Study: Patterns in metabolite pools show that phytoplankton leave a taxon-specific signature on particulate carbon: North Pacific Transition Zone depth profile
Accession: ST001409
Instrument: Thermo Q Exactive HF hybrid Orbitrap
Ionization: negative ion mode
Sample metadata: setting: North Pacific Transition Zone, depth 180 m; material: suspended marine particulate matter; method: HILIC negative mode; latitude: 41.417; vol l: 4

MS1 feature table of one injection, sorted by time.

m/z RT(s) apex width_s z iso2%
143.034 536 1.2e5 7 - -
92.024 537 2.5e5 6 - -
123.055 537 1.7e5 7 - -
129.055 537 1.4e5 7 - -
124.051 537 1.4e5 6 - -
114.019 537 1.3e5 5 - -
179.867 538 1.7e5 28 - -
274.823 538 1.4e5 28 - -
175.871 539 2.0e5 26 - -
227.563 541 2.6e5 50 - -
91.039 541 1.4e5 7 - -
80.902 542 1.8e5 23 - -
78.931 542 1.7e5 21 - -
296.689 542 1.2e5 7 - -
129.091 543 1.5e5 7 - -
82.040 545 3.4e5 6 - -
86.024 545 2.4e5 42 - -
94.913 545 1.5e5 10 - -
157.051 545 1.4e5 11 - -
227.564 548 2.3e5 25 - -
61.037 548 1.5e5 7 - -
162.840 549 4.1e5 36 - -
158.844 549 3.5e5 41 - -
61.003 549 2.5e5 26 - -
129.055 549 1.1e5 6 - -
171.139 550 1.8e5 52 - -
138.019 550 1.5e5 6 - -
102.055 550 1.4e5 24 - -
219.898 552 1.8e5 15 - -
89.023 552 1.6e5 48 - -
298.686 552 1.2e5 5 - -
167.054 552 1.1e5 8 - -
223.894 553 1.9e5 15 - -
170.996 553 1.5e5 14 - -
268.740 553 1.2e5 25 - -
221.896 553 3.5e5 18 - -
179.844 553 1.1e5 6 - -
311.698 554 2.0e5 14 - -
60.974 554 1.8e5 11 - -
256.785 555 2.4e5 19 - -
313.697 555 2.0e5 12 - -
393.914 555 1.8e5 12 - -
61.005 557 1.6e5 10 - -
98.024 557 1.5e5 12 - -
136.051 557 1.3e5 15 - -
394.818 558 4.1e5 15 - -
61.027 558 3.3e5 34 - -
90.970 558 2.6e5 34 - -
64.000 558 1.4e5 13 - -
260.781 559 2.5e5 12 - -
254.883 559 1.2e5 8 - -
226.054 559 1.2e5 6 - -
95.024 559 9.0e4 5 - -
339.905 560 4.4e5 12 - -
252.885 560 1.4e5 12 - -
95.979 560 1.1e5 10 - -
60.957 561 3.1e5 37 - -
101.035 561 1.6e5 35 - -
129.055 561 1.3e5 39 - -
143.034 561 1.1e5 20 - -
143.071 561 1.0e5 6 - -
157.015 562 1.7e5 32 - -
82.040 562 1.5e5 9 - -
123.055 562 1.5e5 23 - -
60.980 562 1.4e5 8 - -
267.963 562 1.3e5 6 - -
121.051 562 9.0e4 7 - -
214.833 563 3.2e5 10 - -
60.974 563 2.0e5 24 - -
116.928 563 1.9e5 16 - -
82.029 563 1.3e5 12 - -
167.054 563 1.1e5 12 - -
212.835 563 2.4e5 7 - -
237.125 563 2.1e5 34 - -
206.047 563 1.4e5 6 - -
215.056 563 7.4e4 7 - -
159.067 564 1.4e5 22 - -
266.741 564 1.4e5 17 - -
118.040 564 1.3e5 9 - -
138.019 564 9.9e4 5 - -
61.018 565 4.2e5 11 - -
255.736 565 2.8e5 9 - -
261.730 565 2.7e5 7 - -
221.801 565 1.1e5 9 - -
223.798 566 1.8e5 5 - -
147.029 566 1.6e5 21 - -
100.960 566 7.7e4 11 - -
348.870 567 4.6e5 12 - -
76.969 567 1.3e5 11 - -
129.091 568 1.5e5 28 - -
213.073 568 1.0e5 22 - -
227.561 569 1.9e5 20 - -
252.884 569 7.8e4 5 - -
211.786 570 3.3e5 9 - -
217.779 570 1.8e5 9 - -
215.781 571 4.3e5 9 - -
95.024 571 8.1e4 15 - -
127.896 572 2.1e5 22 - -
180.813 572 4.5e5 11 - -
197.808 572 2.7e5 5 - -
